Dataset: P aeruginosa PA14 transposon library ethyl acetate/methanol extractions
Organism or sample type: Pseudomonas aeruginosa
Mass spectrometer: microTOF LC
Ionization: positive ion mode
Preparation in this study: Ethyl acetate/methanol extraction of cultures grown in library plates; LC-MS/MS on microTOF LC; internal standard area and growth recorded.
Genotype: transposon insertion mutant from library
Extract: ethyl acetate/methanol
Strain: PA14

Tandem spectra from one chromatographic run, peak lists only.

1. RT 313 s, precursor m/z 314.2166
mz,Height
146.0610,9
158.0626,4
159.0687,14
162.0562,6
172.0794,9
174.0587,5
175.0633,23
176.0709,10
184.0764,12
185.0811,5
188.0732,11
189.0798,4
198.0957,11
200.1072,6
263.1201,4
268.1730,4
312.1997,8
314.2136,100

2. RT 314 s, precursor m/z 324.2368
mz,Height
146.0343,3
159.0671,21
160.0762,8
168.0801,6
170.0626,5
172.0771,50
173.0813,15
183.0682,7
184.0756,30
185.0872,7
186.0877,5
190.0365,4
196.0725,7
198.0927,40
199.0963,6
200.1067,5
226.1268,4
324.2326,100

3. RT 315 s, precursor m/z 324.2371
mz,Height
146.0308,3
159.0703,21
160.0778,12
161.0807,5
168.0813,8
170.0940,5
172.0739,34
173.0777,7
183.0685,11
184.0769,16
185.0833,20
186.0880,8
198.0919,38
199.1018,15
200.1017,6
226.1256,4
296.2049,5
324.2325,100

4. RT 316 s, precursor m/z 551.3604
mz,Height
140.0771,25
202.0793,25
211.1307,68
235.1443,29
286.1876,25
303.1341,41
315.0796,22
324.2304,27
326.2305,33
357.2595,28
379.1690,100
398.1866,31
407.2996,41
425.2263,24
472.3770,24
479.2791,20
549.3552,25

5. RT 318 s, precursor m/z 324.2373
mz,Height
145.0524,3
146.0231,3
158.0694,5
159.0688,21
160.0766,3
168.0818,7
172.0750,30
173.0786,6
183.0723,13
184.0753,34
185.0836,14
186.0935,10
198.0892,29
199.1010,12
224.1125,3
246.0888,3
284.2393,3
324.2337,100

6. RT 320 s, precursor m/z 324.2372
mz,Height
159.0701,17
160.0746,7
172.0768,23
173.0826,4
183.0694,8
184.0770,25
185.0835,19
186.0900,8
187.0955,3
198.0908,29
199.0992,17
200.0989,2
210.0901,4
212.1120,2
224.1086,3
225.1136,3
226.1214,5
324.2331,100

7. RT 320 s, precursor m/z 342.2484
mz,Height
156.9418,8
158.0697,7
159.0674,34
162.0571,11
169.1066,8
172.0694,17
173.0819,14
175.0597,14
176.0724,14
183.0691,14
184.0806,12
196.0781,21
198.0931,31
200.0642,11
209.0892,11
238.1157,12
340.2230,37
342.2435,100

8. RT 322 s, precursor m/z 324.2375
mz,Height
159.0683,22
160.0763,11
172.0762,48
173.0841,10
182.0966,6
183.0682,15
184.0769,38
185.0838,22
186.0919,15
198.0930,43
199.0983,7
200.1087,6
210.0954,4
211.0975,3
212.1075,3
224.1091,4
226.1198,4
324.2353,100

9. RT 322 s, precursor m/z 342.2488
mz,Height
146.0621,9
158.0581,16
159.0674,57
160.0678,9
172.0789,15
173.0881,8
176.0734,9
184.0703,18
185.0789,9
186.0673,19
197.0825,15
198.0941,23
210.0868,9
238.1456,9
256.1348,9
322.2326,13
340.2265,65
342.2460,100

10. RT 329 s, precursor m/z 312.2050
mz,Height
119.0891,20
134.0556,16
146.0619,40
147.0656,27
174.0744,15
175.0641,100
176.0648,16
184.0764,20
186.0607,17
188.0699,50
189.0800,20
198.0947,15
202.0979,20
214.0960,18
227.1023,14
230.1381,24
245.1004,18
312.2040,57

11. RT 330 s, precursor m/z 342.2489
mz,Height
107.0889,22
146.0581,27
159.0659,100
172.0795,31
174.0563,17
175.0632,39
176.0730,44
184.0739,18
188.0697,18
198.0855,16
200.8763,15
202.0796,17
214.0789,23
228.1377,22
255.1603,17
257.1700,21
324.2304,36
340.2454,27

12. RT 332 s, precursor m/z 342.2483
mz,Height
146.0618,9
159.0741,8
162.0556,15
162.9470,10
173.0917,8
174.9978,8
175.0680,13
183.0682,8
186.0672,8
188.0747,10
200.0641,15
202.1068,10
212.1067,17
242.1157,8
251.9532,8
324.2362,11
340.2632,13
342.2446,100

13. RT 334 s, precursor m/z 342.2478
mz,Height
159.0697,10
172.0807,11
173.0832,8
175.0594,7
176.0729,11
186.0902,7
188.0713,12
200.1000,7
211.1030,5
212.1137,7
214.1049,5
215.0854,5
244.1330,5
265.1735,5
324.2305,15
325.2184,7
340.2290,13
342.2448,100

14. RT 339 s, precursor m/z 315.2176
mz,Height
86.0967,14
143.0729,16
146.0618,34
147.0695,18
174.0527,28
175.0641,100
176.0591,34
186.0502,33
188.0678,75
189.0706,21
202.0973,13
212.0860,13
216.1056,18
226.0850,14
244.1378,14
296.3369,16
296.8968,13
315.2214,63

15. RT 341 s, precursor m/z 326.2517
mz,Height
94.0620,7
146.0549,9
159.0650,18
168.0852,8
169.0817,8
172.0619,7
180.0537,8
184.0757,28
185.0788,20
186.0963,26
198.0947,24
201.0843,8
206.0313,9
227.1022,7
237.8699,7
245.1004,9
318.1766,9
326.2478,100

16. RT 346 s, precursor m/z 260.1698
mz,Height
146.0576,11
147.0664,23
159.0649,4
172.0701,4
174.0540,5
175.0641,39
176.0687,9
186.0623,16
188.0670,9
189.0798,5
244.1682,10
245.1900,4
258.1466,16
260.1665,100

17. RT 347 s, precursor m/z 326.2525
mz,Height
109.0968,11
146.0260,11
158.0696,9
159.0704,56
168.0828,12
172.0747,51
173.0749,11
184.0765,100
185.0932,32
186.0903,9
188.0606,9
198.0945,23
199.0984,8
202.0706,9
213.1269,11
228.1406,9
273.1313,14
286.1880,10

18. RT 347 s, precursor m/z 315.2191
mz,Height
86.1026,28
132.0410,23
146.0598,53
147.0649,58
168.0885,22
174.0591,72
175.0620,100
176.0730,34
184.0699,27
186.0467,32
188.0702,31
189.0721,22
198.0945,25
215.0855,22
216.1057,59
225.8072,27
296.1943,25
312.3480,22

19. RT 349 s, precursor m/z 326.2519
mz,Height
146.0504,7
159.0690,38
160.0712,6
169.0980,8
172.0763,9
173.0831,5
184.0760,20
185.0845,10
186.0901,12
187.0914,7
190.0466,6
198.1033,7
202.0794,9
237.1229,5
256.1589,6
274.1432,7
324.2764,7
326.2480,100

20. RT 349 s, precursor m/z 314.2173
mz,Height
146.0588,12
147.0688,10
172.0783,6
174.0573,12
175.0609,53
176.0644,7
186.0523,15
188.0692,29
199.0644,8
201.0749,7
212.0712,8
214.0819,8
238.2137,6
245.1399,9
268.0981,6
269.2055,9
312.1917,15
314.2144,100

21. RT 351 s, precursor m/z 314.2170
mz,Height
86.0966,25
128.0505,20
146.0617,21
147.0648,21
148.0748,22
159.0728,24
172.0784,36
174.0542,42
175.0619,98
186.0625,100
188.0717,61
199.0734,16
202.0885,16
213.0802,26
214.0913,21
226.1005,28
242.1849,23
312.2118,22

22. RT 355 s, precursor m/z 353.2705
mz,Height
94.0369,29
159.0753,19
172.0794,100
173.0811,40
184.0780,56
186.0898,57
187.0997,40
199.1000,33
284.2177,35
294.7362,35
353.2703,71

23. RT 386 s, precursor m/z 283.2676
mz,Height
97.0967,8
128.0508,5
139.1210,5
146.0660,11
147.0690,17
163.1506,6
170.0612,6
174.0492,6
175.0617,41
186.0555,100
188.0749,11
198.0979,11
199.0558,7
200.0733,6
201.0753,5
202.1040,8
216.1059,5
253.2501,5

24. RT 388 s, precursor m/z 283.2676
mz,Height
69.0719,5
83.0893,5
93.0692,7
108.0871,5
146.0617,18
147.0725,5
148.0791,5
149.1359,5
172.0784,5
174.0554,6
175.0645,10
185.0829,5
186.0570,100
188.0763,11
200.0674,8
201.0783,14
213.0681,6
275.0834,7

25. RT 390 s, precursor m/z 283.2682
mz,Height
106.0559,8
124.0859,8
146.0618,8
147.0649,10
160.0391,6
162.0613,7
174.0522,9
175.0639,22
176.0689,6
183.0703,7
186.0542,100
188.0707,24
191.0531,6
202.0796,8
209.1076,8
214.0905,7
216.0963,7
226.0995,27

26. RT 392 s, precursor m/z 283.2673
mz,Height
68.0587,9
95.0648,8
115.0549,7
128.0581,7
139.1136,6
146.0578,14
155.0711,7
174.0582,7
175.0676,25
186.0561,100
188.0678,24
196.0726,8
202.0891,7
210.0953,12
212.0771,6
226.0995,20
227.1006,15
229.1048,8

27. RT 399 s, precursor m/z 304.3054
mz,Height
67.9535,8
91.0573,14
93.0571,9
147.0650,8
174.0491,10
175.0717,6
188.0705,12
212.2416,23
272.1947,17
286.2086,31
287.2256,13
302.0370,6
302.2505,100

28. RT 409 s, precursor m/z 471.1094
mz,Height
102.0896,11
116.0526,29
128.1373,6
172.1169,100
173.1170,13
174.1062,6
198.1216,8
204.0781,9
286.0301,16
289.0312,8
311.2997,15
312.2919,9
328.3161,7
329.3239,13
358.1765,6
368.3530,23
369.3541,9
468.4394,16

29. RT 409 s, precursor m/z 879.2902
mz,Height
116.0562,6
172.1167,19
286.0387,6
288.0339,6
471.1048,100
472.1102,19
473.1039,39
474.1029,8
475.1016,4

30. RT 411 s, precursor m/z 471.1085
mz,Height
102.0924,10
116.0548,26
172.1147,100
173.1151,10
174.1166,9
275.1158,5
286.0268,7
307.0987,9
311.2966,27
312.2894,11
333.2222,6
353.0922,7
368.3481,26
369.3609,17
427.3069,7
468.4265,16
469.4286,7
471.1048,13

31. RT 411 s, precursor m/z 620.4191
mz,Height
179.1825,52
233.1553,63
288.2301,43
314.2100,41
341.3461,41
444.2982,80
511.4022,63
537.4702,46
551.3069,63
577.3428,100
617.4164,33
617.7387,76
618.3158,52

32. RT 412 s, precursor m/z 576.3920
mz,Height
97.9149,6
133.0833,10
137.1359,8
166.1523,6
213.0807,7
240.9617,7
286.1777,19
288.1946,23
289.1981,8
301.2071,6
312.2921,6
409.1369,8
417.2086,8
445.2123,7
538.3084,10
572.6506,7
573.4321,7
576.3875,100

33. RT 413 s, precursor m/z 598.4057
mz,Height
140.1453,7
164.0229,7
297.9194,4
309.1908,7
312.2018,7
322.3516,5
345.2194,8
372.8724,5
398.8874,5
442.2179,5
481.2580,5
533.2960,4
564.7763,7
571.3239,6
596.2949,14
596.7855,4
598.4009,100

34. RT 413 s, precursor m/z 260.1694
mz,Height
130.0637,5
146.0619,6
147.0667,6
148.0670,3
158.0537,5
174.0620,8
175.0629,52
176.0687,10
184.0787,4
186.0607,9
188.0727,16
202.0798,4
214.0866,4
260.1679,100

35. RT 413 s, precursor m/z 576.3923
mz,Height
177.1150,6
203.1050,7
240.9668,11
243.1186,5
431.1494,5
521.3960,5
537.3072,5
574.4208,7
576.3886,100

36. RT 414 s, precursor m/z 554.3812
mz,Height
239.1201,16
240.9173,6
296.2056,6
297.2816,7
310.1105,6
313.1824,6
340.3249,14
341.3105,9
419.2417,5
550.6287,10
554.3761,100

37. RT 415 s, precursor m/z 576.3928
mz,Height
175.1444,6
189.1641,5
214.1150,7
234.1299,7
240.9672,6
242.9601,5
314.2478,4
361.1508,9
537.4559,5
551.7654,9
576.3877,100

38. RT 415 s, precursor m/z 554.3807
mz,Height
169.1318,5
184.1569,5
299.3629,6
313.1717,4
383.2088,4
551.3762,4
551.6280,3
554.3727,100

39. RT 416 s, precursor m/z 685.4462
mz,Height
168.0132,8
325.3230,5
392.1317,4
398.0738,4
402.2687,4
555.4096,4
587.5731,3
685.4393,100

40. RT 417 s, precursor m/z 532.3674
mz,Height
96.9839,52
135.1134,58
151.1516,30
177.1580,35
198.0863,32
243.1293,33
244.1640,38
316.2704,30
329.2392,100
337.0854,30
383.2342,35
390.3041,48
453.4008,36
461.2385,33
488.2059,48
490.2925,50
530.3836,39

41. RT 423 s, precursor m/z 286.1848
mz,Height
118.0695,5
146.0628,29
147.0660,25
159.0708,6
172.0789,6
174.0606,12
175.0634,70
176.0743,11
177.0737,5
186.0561,99
187.0619,13
188.0724,31
198.0932,13
200.0839,7
201.0765,6
202.0810,8
286.1850,100

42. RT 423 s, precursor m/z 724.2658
mz,Height
335.0299,2
415.1163,3
667.2024,3
669.2103,2
683.2396,38
684.2341,10
685.2362,17
685.4417,100
686.2332,7
686.4406,26
687.4476,5

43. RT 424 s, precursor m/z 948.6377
mz,Height
286.1840,100
287.1850,24
288.1974,51
289.2006,9

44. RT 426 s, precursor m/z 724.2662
mz,Height
667.1996,3
683.2300,17
684.2395,7
685.2280,8
685.4374,100
686.4376,28

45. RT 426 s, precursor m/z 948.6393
mz,Height
286.1824,100
287.1848,18
288.1968,49
289.2004,4

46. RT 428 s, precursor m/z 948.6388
mz,Height
286.1811,100
287.1850,13
288.1965,48
289.1973,7

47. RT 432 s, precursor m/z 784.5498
mz,Height
122.0976,100
123.0954,17
124.0889,11
186.0643,4
439.2069,4
495.2607,11
496.2629,4
552.3229,3
608.3950,8
663.4176,3
687.4365,3
782.5225,3

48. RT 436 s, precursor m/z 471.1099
mz,Height
102.0896,5
116.0895,7
128.1445,7
172.0536,4
172.1175,56
184.1690,4
286.0374,7
288.0244,8
311.2903,11
328.3069,7
343.1382,5
368.3512,27
369.3589,6
370.3751,4
412.3791,4
452.4364,4
468.4386,6
469.3829,100

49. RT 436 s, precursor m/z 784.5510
mz,Height
120.0999,3
122.0981,100
123.0940,16
124.0915,12
133.9892,3
337.0961,3
439.2027,3
452.3144,4
495.2935,4
551.3104,4
607.3705,2
663.4454,3
665.4453,2

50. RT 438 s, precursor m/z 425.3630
mz,Height
191.1773,5
244.9815,6
245.1811,8
250.0557,7
288.1551,5
366.2447,5
367.2456,8
393.2818,5
423.3222,12
425.3577,100

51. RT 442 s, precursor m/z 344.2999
mz,Height
174.1226,2
175.0677,3
186.0640,2
192.0673,2
214.1608,2
230.1569,9
231.1601,2
244.1775,3
245.1996,2
286.2199,3
314.2697,2
326.8755,2
328.2681,14
329.2715,5
330.2657,4
341.4046,5
342.2408,5
344.2964,100

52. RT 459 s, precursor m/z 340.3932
mz,Height
174.0577,6
175.0683,5
186.0544,6
188.0784,6
318.9505,6
338.2090,7
340.3917,100

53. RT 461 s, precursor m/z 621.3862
mz,Height
125.1033,6
128.9972,7
231.0283,8
263.2099,7
264.1989,8
286.1772,8
313.1815,100
314.1841,13
315.1895,6
553.3944,44
554.3904,11
595.4466,7
617.9119,9
618.4855,5
619.3682,22

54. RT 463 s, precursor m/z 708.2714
mz,Height
299.0298,8
317.0367,7
333.0580,8
335.0629,4
383.0745,4
399.0748,4
421.0861,4
433.1223,6
651.2048,15
652.2020,4
653.2033,10
667.2350,100
667.7410,5
668.2341,27
669.2346,41
670.2360,12
685.2489,4
687.2410,5

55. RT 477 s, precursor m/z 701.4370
mz,Height
203.0689,8
204.1057,5
226.9536,13
228.1603,6
244.9411,6
265.9636,5
286.1886,6
289.1899,4
293.1204,5
371.2867,5
411.1637,4
660.5323,4
697.5519,5
701.4307,100
